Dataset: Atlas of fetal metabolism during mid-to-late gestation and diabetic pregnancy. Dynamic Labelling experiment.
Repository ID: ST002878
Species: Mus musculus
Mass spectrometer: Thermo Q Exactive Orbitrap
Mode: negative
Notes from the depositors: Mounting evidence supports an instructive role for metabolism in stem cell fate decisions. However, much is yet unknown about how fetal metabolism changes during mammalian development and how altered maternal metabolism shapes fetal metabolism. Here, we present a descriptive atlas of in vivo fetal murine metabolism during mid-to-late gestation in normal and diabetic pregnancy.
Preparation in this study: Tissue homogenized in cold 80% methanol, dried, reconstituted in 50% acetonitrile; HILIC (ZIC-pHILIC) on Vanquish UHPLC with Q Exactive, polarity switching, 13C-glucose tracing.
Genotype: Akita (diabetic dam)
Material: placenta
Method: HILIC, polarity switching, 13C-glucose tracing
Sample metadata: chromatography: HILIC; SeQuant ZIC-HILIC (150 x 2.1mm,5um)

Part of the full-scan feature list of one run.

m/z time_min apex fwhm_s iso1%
318.986 8.23 9.0e4 16 -
246.072 8.23 8.5e4 13 -
270.967 8.23 8.5e4 16 -
177.966 8.23 8.3e4 20 -
340.996 8.23 7.3e4 13 -
467.089 8.23 7.3e4 13 -
240.017 8.23 5.5e4 20 -
228.027 8.23 3.9e4 27 -
148.042 8.23 3.8e4 20 -
228.062 8.23 3.6e4 16 -
276.083 8.23 3.3e4 13 -
223.027 8.23 2.0e4 788 -
291.083 8.28 2.1e5 13 -
439.084 8.28 2.1e5 16 -
261.007 8.28 2.1e5 16 -
400.988 8.28 1.9e5 10 -
142.015 8.28 1.7e5 20 -
221.059 8.28 1.6e5 16 -
140.005 8.28 1.4e5 20 -
140.016 8.28 1.3e5 16 -
422.970 8.28 1.2e5 13 -
241.959 8.28 1.0e5 23 -
105.018 8.28 8.2e4 26 -
141.008 8.28 7.3e4 20 -
231.026 8.28 7.0e4 16 -
279.944 8.28 6.7e4 13 -
426.051 8.28 5.2e4 16 -
494.166 8.28 4.1e4 20 -
163.023 8.28 3.8e4 23 -
426.045 8.28 3.3e4 13 -
421.064 8.28 2.5e4 16 -
269.211 8.28 2.2e4 267 -
185.117 8.28 2.0e4 66 -
312.171 8.28 1.9e4 23 -
140.916 8.34 2.0e5 27 -
357.946 8.34 1.9e5 16 -
622.067 8.34 1.6e5 20 18
138.979 8.34 1.4e5 26 -
266.087 8.34 1.3e5 20 -
297.954 8.34 1.1e5 13 -
314.018 8.34 8.3e4 30 -
140.017 8.34 7.6e4 13 -
335.964 8.34 6.2e4 10 -
275.943 8.34 6.0e4 13 -
545.979 8.34 5.9e4 13 -
348.969 8.34 5.1e4 17 -
122.034 8.34 4.3e4 30 -
377.920 8.34 3.6e4 13 -
325.076 8.34 3.0e4 17 -
316.043 8.34 3.0e4 13 -
399.902 8.34 2.9e4 17 -
395.902 8.34 2.4e4 13 -
379.928 8.40 1.2e5 20 -
96.964 8.40 7.0e4 23 -
477.904 8.40 6.4e4 17 -
455.923 8.40 5.0e4 17 -
260.124 8.40 4.7e4 20 -
499.887 8.40 3.7e4 23 -
341.086 8.40 3.5e4 13 -
273.156 8.40 3.1e4 13 -
303.933 8.40 2.9e4 47 -
302.064 8.40 2.5e4 17 -
71.012 8.45 2.0e5 27 -
238.976 8.45 1.8e5 13 -
133.007 8.45 1.5e5 23 -
133.018 8.45 1.1e5 23 -
276.024 8.45 7.7e4 17 -
72.992 8.45 7.1e4 20 -
274.024 8.45 6.2e4 17 -
185.075 8.45 5.9e4 33 -
252.972 8.45 5.5e4 17 -
575.881 8.45 4.7e4 17 -
308.991 8.45 4.3e4 17 -
96.972 8.45 3.9e4 20 -
272.947 8.45 3.7e4 17 -
597.863 8.45 3.4e4 20 -
72.016 8.45 3.3e4 20 -
105.036 8.45 3.0e4 20 -
269.248 8.45 2.1e4 237 -
355.040 8.45 2.0e4 13 -
401.910 8.45 1.9e4 17 -
297.242 8.45 1.7e4 670 -
434.862 8.51 1.5e5 13 -
158.924 8.51 1.4e5 23 -
308.056 8.51 1.3e5 33 -
334.878 8.51 1.3e5 13 -
136.961 8.51 1.2e5 33 -
196.894 8.51 1.2e5 13 -
98.972 8.51 1.2e5 27 -
220.883 8.51 1.2e5 20 -
412.881 8.51 1.1e5 13 -
133.008 8.51 1.1e5 23 -
451.124 8.51 1.0e5 20 -
378.980 8.51 9.6e4 20 -
220.899 8.51 8.3e4 40 -
372.116 8.51 7.5e4 13 -
318.876 8.51 7.2e4 30 -
180.899 8.51 6.7e4 20 -
178.883 8.51 6.2e4 17 -
296.122 8.51 6.2e4 13 -
254.936 8.51 6.0e4 20 -
554.821 8.51 5.8e4 14 -
232.129 8.51 5.8e4 14 -
356.860 8.51 5.8e4 23 -
532.839 8.51 5.3e4 13 -
445.018 8.51 4.9e4 20 -
746.281 8.51 4.1e4 13 -
232.901 8.51 4.0e4 23 -
352.860 8.51 3.8e4 17 -
229.092 8.51 3.6e4 27 -
330.878 8.51 3.3e4 17 -
454.837 8.51 3.2e4 13 -
476.818 8.51 3.2e4 17 -
353.148 8.51 3.0e4 47 -
381.990 8.51 2.7e4 14 -
596.916 8.51 2.4e4 14 -
156.947 8.51 1.9e4 20 -
326.186 8.51 1.7e4 37 -
336.886 8.56 1.9e5 23 -
279.565 8.56 1.8e5 20 20
189.050 8.56 1.4e5 20 -
456.845 8.56 8.4e4 20 -
316.953 8.56 7.2e4 23 -
314.879 8.56 7.1e4 23 -
476.956 8.56 4.5e4 17 -
387.116 8.56 4.3e4 14 -
296.868 8.56 4.1e4 23 -
276.894 8.56 3.5e4 30 -
236.873 8.56 3.3e4 23 -
576.802 8.56 3.2e4 20 -
190.971 8.56 2.8e4 17 -
255.074 8.56 2.8e4 14 -
422.023 8.56 2.5e4 13 -
416.964 8.56 2.3e4 27 -
156.935 8.56 1.7e4 27 -
349.020 8.62 1.6e5 17 23
152.001 8.62 7.8e4 30 -
565.010 8.62 7.3e4 17 -
195.991 8.62 5.8e4 13 -
582.120 8.62 4.7e4 17 -
662.986 8.62 4.0e4 13 -
202.118 8.62 3.6e4 17 -
348.024 8.62 3.4e4 14 -
498.938 8.62 3.4e4 17 -
396.853 8.62 2.8e4 30 -
340.857 8.62 2.8e4 27 -
182.996 8.62 2.5e4 20 -
478.826 8.62 2.2e4 20 -
380.850 8.62 2.0e4 17 -
467.032 8.67 1.2e5 17 -
313.968 8.67 5.5e4 13 -
158.943 8.67 4.1e4 86 -
300.884 8.67 3.1e4 58 -
358.868 8.67 2.9e4 27 -
286.012 8.67 2.1e4 75 -
276.865 8.67 2.1e4 44 -
156.011 8.67 1.8e4 30 -
314.964 8.73 2.2e5 17 -
321.062 8.73 2.1e5 13 -
292.042 8.73 1.6e5 17 -
240.546 8.73 1.5e5 20 -
504.082 8.73 1.0e5 17 -
260.891 8.73 8.8e4 51 -
235.990 8.73 8.4e4 17 -
285.018 8.73 6.6e4 13 -
143.045 8.73 4.0e4 20 -
644.178 8.73 2.8e4 20 -
167.943 8.73 2.2e4 79 -
601.136 8.78 2.1e5 27 23
277.032 8.78 1.9e5 13 -
201.037 8.78 1.8e5 13 -
299.014 8.78 1.5e5 13 -
395.062 8.78 1.4e5 13 -
252.923 8.78 1.3e5 27 -
293.046 8.78 9.0e4 17 30
360.009 8.78 8.6e4 13 -
320.996 8.78 7.8e4 13 -
125.023 8.78 7.7e4 17 -
312.890 8.78 7.6e4 20 -
238.909 8.78 6.4e4 44 -
228.048 8.78 6.3e4 13 -
228.995 8.78 6.2e4 24 -
99.007 8.78 5.8e4 20 -
141.018 8.78 5.0e4 14 -
157.010 8.78 3.7e4 24 -
294.880 8.78 3.6e4 20 -
131.035 8.78 3.4e4 90 -
398.129 8.78 3.1e4 20 -
235.912 8.78 2.2e4 34 -
721.096 8.78 2.0e4 13 -
175.945 8.78 1.9e4 27 -
623.119 8.78 1.9e4 14 -
328.057 8.78 1.7e4 72 -
126.904 8.78 1.5e4 693 -
140.045 8.78 1.3e4 27 -
215.032 8.84 1.8e5 14 -
444.090 8.84 8.8e4 14 -
221.011 8.84 7.9e4 17 -
282.033 8.84 7.2e4 13 -
605.191 8.84 5.3e4 58 -
